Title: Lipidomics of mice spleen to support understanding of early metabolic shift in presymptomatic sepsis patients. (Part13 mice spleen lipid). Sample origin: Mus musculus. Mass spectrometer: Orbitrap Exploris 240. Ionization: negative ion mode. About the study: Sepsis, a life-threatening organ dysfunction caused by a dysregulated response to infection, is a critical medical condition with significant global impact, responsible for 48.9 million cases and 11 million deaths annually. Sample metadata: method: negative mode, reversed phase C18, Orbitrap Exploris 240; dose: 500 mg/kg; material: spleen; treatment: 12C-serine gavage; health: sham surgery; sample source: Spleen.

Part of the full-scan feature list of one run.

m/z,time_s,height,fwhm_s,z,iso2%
1032.091,482,4.8e6,12,1,63
1030.093,482,3.8e6,12,-,-
968.223,482,2.4e6,9,1,80
1019.221,482,1.2e6,10,1,-
240.058,482,1.2e6,7,1,-
951.234,483,3.9e7,8,1,83
313.078,483,1.4e7,7,1,15
239.060,483,9.5e6,7,-,-
1022.198,483,8.7e6,12,1,52
223.028,483,5.3e6,8,-,-
941.205,483,4.8e6,8,1,108
387.097,483,1.8e6,7,1,18
977.230,483,1.2e6,9,1,70
241.056,483,9.4e5,8,-,-
1025.195,484,2.4e6,12,1,21
202.079,484,2.3e6,14,1,-
461.116,484,1.0e6,8,-,-
1041.122,484,3.8e6,14,-,-
297.047,484,1.3e6,7,-,-
1021.197,485,9.6e6,12,-,-
1050.151,485,2.1e6,14,1,81
1045.117,485,1.1e6,14,1,24
764.522,486,7.0e6,12,1,13
797.604,489,6.2e6,9,1,14
789.144,489,2.8e6,9,1,58
816.178,489,9.5e5,9,-,-
743.139,490,3.8e7,9,1,58
869.165,490,4.6e6,9,1,94
932.105,491,3.2e6,8,1,64
903.152,491,2.3e6,7,1,72
922.077,491,2.0e6,7,1,100
947.181,491,6.1e6,7,1,71
833.189,491,5.0e6,9,1,-
896.185,491,2.2e6,8,1,61
836.188,491,1.6e6,10,1,21
815.178,491,1.2e6,9,-,-
854.591,491,9.8e5,9,1,15
714.508,493,3.7e6,9,1,11
828.575,493,2.5e6,12,-,-
567.088,493,1.3e6,8,1,34
667.141,497,2.5e6,7,1,51
814.500,497,1.2e6,9,1,14
746.513,497,1.5e7,9,1,12
812.544,507,1.1e6,9,1,14
740.523,508,1.7e6,11,1,12
772.528,511,2.7e6,13,1,-
812.581,519,2.4e6,10,1,-
748.528,521,9.9e5,10,1,13
838.596,531,3.6e6,11,1,16
790.500,537,1.5e6,10,1,-
852.470,537,9.1e5,10,1,18
722.512,538,2.1e7,9,1,12
1085.128,538,1.3e6,11,1,101
854.591,539,1.6e6,11,1,16
775.596,541,1.9e6,10,1,14
878.591,542,1.4e6,10,1,24
817.157,544,3.3e6,8,1,71
727.107,544,1.5e6,8,1,-
908.208,544,9.0e5,8,1,44
907.207,545,9.3e5,8,-,-
748.528,547,7.1e6,13,1,12
778.560,548,3.7e7,10,1,12
846.547,548,2.5e6,12,1,-
206.973,549,5.2e6,66,-,-
908.517,549,1.3e6,12,1,17
838.559,553,1.8e6,10,1,17
210.950,555,9.4e5,110,-,-
698.513,565,9.5e5,10,1,12
724.528,565,8.9e5,13,1,12
804.575,567,1.6e7,15,1,13
872.562,567,1.4e6,15,1,-
817.157,571,2.6e6,11,1,69
961.212,571,2.2e6,9,1,67
980.134,571,1.1e6,10,1,103
972.106,572,1.3e6,9,1,56
970.108,573,1.1e6,9,1,-
727.108,573,1.0e6,12,1,-
907.207,573,9.9e5,10,1,72
750.544,574,1.4e6,12,1,-
788.544,580,1.9e6,11,1,-
766.539,581,1.6e6,11,1,12
599.500,581,1.0e6,8,1,9
582.510,581,4.4e6,8,1,9
572.481,581,1.6e6,8,1,32
650.497,582,2.1e6,7,1,9
854.591,584,1.1e7,11,1,15
790.539,584,8.7e6,10,1,14
922.578,585,1.0e6,10,1,17
830.591,590,2.6e6,14,1,14
803.105,590,2.3e6,12,1,67
880.606,592,1.0e6,11,1,17
893.155,607,8.9e5,11,-,-
830.591,610,6.2e6,11,1,14
965.195,610,1.6e6,9,1,90
716.523,612,1.6e6,16,1,10
1026.162,616,1.2e6,13,1,61
1025.161,618,1.2e6,13,-,-
743.139,628,5.2e6,9,1,56
1107.110,628,3.4e6,18,-,-
1118.137,628,2.8e6,16,-,-
